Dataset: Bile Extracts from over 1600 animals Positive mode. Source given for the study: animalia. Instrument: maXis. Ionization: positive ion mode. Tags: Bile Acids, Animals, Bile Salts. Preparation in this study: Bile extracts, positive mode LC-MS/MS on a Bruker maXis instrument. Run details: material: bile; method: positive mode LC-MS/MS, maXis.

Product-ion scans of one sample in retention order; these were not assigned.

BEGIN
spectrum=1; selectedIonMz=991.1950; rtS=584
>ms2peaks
- Masse 216.9176 Int. 7
- Masse 226.9531 Int. 8
- Masse 430.9088 Int. 5
- Masse 866.6695 Int. 10
- Masse 867.6680 Int. 8
- Masse 930.2281 Int. 5
- Masse 988.9567 Int. 5
- Masse 989.1958 Int. 100
- Masse 991.1901 Int. 86
END

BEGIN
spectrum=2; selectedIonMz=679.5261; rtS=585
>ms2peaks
- Masse 158.9613 Int. 4
- Masse 184.0608 Int. 2
- Masse 200.9518 Int. 24
- Masse 226.9538 Int. 3
- Masse 264.2634 Int. 3
- Masse 270.9791 Int. 6
- Masse 336.9305 Int. 3
- Masse 541.3960 Int. 2
- Masse 544.2610 Int. 6
- Masse 545.2633 Int. 4
- Masse 612.5223 Int. 3
- Masse 677.4893 Int. 4
- Masse 677.5458 Int. 2
- Masse 679.5270 Int. 100
END

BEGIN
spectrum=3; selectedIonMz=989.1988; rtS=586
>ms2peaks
- Masse 216.9158 Int. 8
- Masse 226.9539 Int. 23
- Masse 243.9429 Int. 13
- Masse 355.0795 Int. 13
- Masse 359.0629 Int. 9
- Masse 430.9083 Int. 11
- Masse 446.9026 Int. 12
- Masse 551.0294 Int. 7
- Masse 834.6675 Int. 7
- Masse 866.6810 Int. 23
- Masse 929.1703 Int. 7
- Masse 929.2319 Int. 8
- Masse 987.6935 Int. 8
- Masse 989.1904 Int. 100
END

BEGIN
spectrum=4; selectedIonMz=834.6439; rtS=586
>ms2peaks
- Masse 158.9657 Int. 7
- Masse 184.0771 Int. 5
- Masse 226.9500 Int. 52
- Masse 294.9461 Int. 4
- Masse 299.0668 Int. 5
- Masse 355.0408 Int. 7
- Masse 362.9366 Int. 13
- Masse 369.3200 Int. 5
- Masse 430.9076 Int. 7
- Masse 566.8792 Int. 5
- Masse 776.6100 Int. 6
- Masse 831.6271 Int. 5
- Masse 831.6793 Int. 8
- Masse 834.6462 Int. 100
END

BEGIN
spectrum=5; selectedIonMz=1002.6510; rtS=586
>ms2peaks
- Masse 158.9668 Int. 11
- Masse 200.9570 Int. 6
- Masse 226.9539 Int. 22
- Masse 362.9208 Int. 7
- Masse 542.1054 Int. 6
- Masse 543.1385 Int. 8
- Masse 866.4507 Int. 6
- Masse 866.6744 Int. 100
- Masse 867.5048 Int. 7
- Masse 867.6744 Int. 59
- Masse 868.5140 Int. 6
- Masse 868.6774 Int. 19
- Masse 869.6647 Int. 7
- Masse 931.1067 Int. 6
END

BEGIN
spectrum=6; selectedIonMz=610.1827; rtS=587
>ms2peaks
- Masse 167.0527 Int. 29
- Masse 200.9518 Int. 87
- Masse 221.0812 Int. 17
- Masse 239.0946 Int. 92
- Masse 240.0935 Int. 18
- Masse 241.0956 Int. 19
- Masse 285.0116 Int. 22
- Masse 299.0641 Int. 64
- Masse 303.0144 Int. 22
- Masse 344.9809 Int. 17
- Masse 355.0695 Int. 100
- Masse 356.0649 Int. 44
- Masse 357.0608 Int. 24
- Masse 418.9950 Int. 24
END

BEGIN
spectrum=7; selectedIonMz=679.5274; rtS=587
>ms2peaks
- Masse 135.0045 Int. 6
- Masse 158.9634 Int. 6
- Masse 200.9549 Int. 59
- Masse 226.9523 Int. 15
- Masse 270.9662 Int. 10
- Masse 336.9264 Int. 15
- Masse 343.0469 Int. 6
- Masse 439.1938 Int. 8
- Masse 495.2663 Int. 35
- Masse 496.2588 Int. 7
- Masse 551.3287 Int. 18
- Masse 552.2712 Int. 8
- Masse 607.3882 Int. 13
- Masse 679.5276 Int. 100
END

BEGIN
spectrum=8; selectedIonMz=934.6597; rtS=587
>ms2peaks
- Masse 226.9496 Int. 22
- Masse 273.0869 Int. 10
- Masse 274.2703 Int. 10
- Masse 866.5320 Int. 10
- Masse 866.6733 Int. 100
- Masse 867.6771 Int. 62
- Masse 868.6783 Int. 17
- Masse 869.6786 Int. 5
- Masse 888.6622 Int. 5
- Masse 930.1684 Int. 13
- Masse 930.2344 Int. 26
- Masse 931.2226 Int. 90
- Masse 932.2272 Int. 81
- Masse 933.1226 Int. 8
END

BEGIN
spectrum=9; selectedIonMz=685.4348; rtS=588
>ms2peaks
- Masse 685.4354 Int. 100
END

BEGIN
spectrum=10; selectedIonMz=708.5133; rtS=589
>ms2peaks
- Masse 200.9499 Int. 19
- Masse 439.2099 Int. 24
- Masse 495.2639 Int. 97
- Masse 496.2682 Int. 28
- Masse 551.2294 Int. 14
- Masse 551.3277 Int. 100
- Masse 552.3303 Int. 26
- Masse 607.3919 Int. 64
- Masse 608.3942 Int. 34
- Masse 609.4108 Int. 15
- Masse 663.4534 Int. 33
- Masse 664.4550 Int. 28
- Masse 705.5753 Int. 10
- Masse 706.5578 Int. 10
END

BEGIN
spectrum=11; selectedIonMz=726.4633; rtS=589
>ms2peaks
- Masse 685.4355 Int. 100
- Masse 686.4387 Int. 45
- Masse 687.4414 Int. 11
END

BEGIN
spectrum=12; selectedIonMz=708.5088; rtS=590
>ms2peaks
- Masse 200.9494 Int. 16
- Masse 439.2082 Int. 20
- Masse 495.2649 Int. 100
- Masse 496.2571 Int. 22
- Masse 497.2679 Int. 5
- Masse 551.3285 Int. 80
- Masse 552.3334 Int. 26
- Masse 607.3895 Int. 64
- Masse 608.3986 Int. 28
- Masse 609.3765 Int. 7
- Masse 663.4481 Int. 38
- Masse 664.4598 Int. 23
- Masse 665.4774 Int. 8
- Masse 705.5422 Int. 6
END
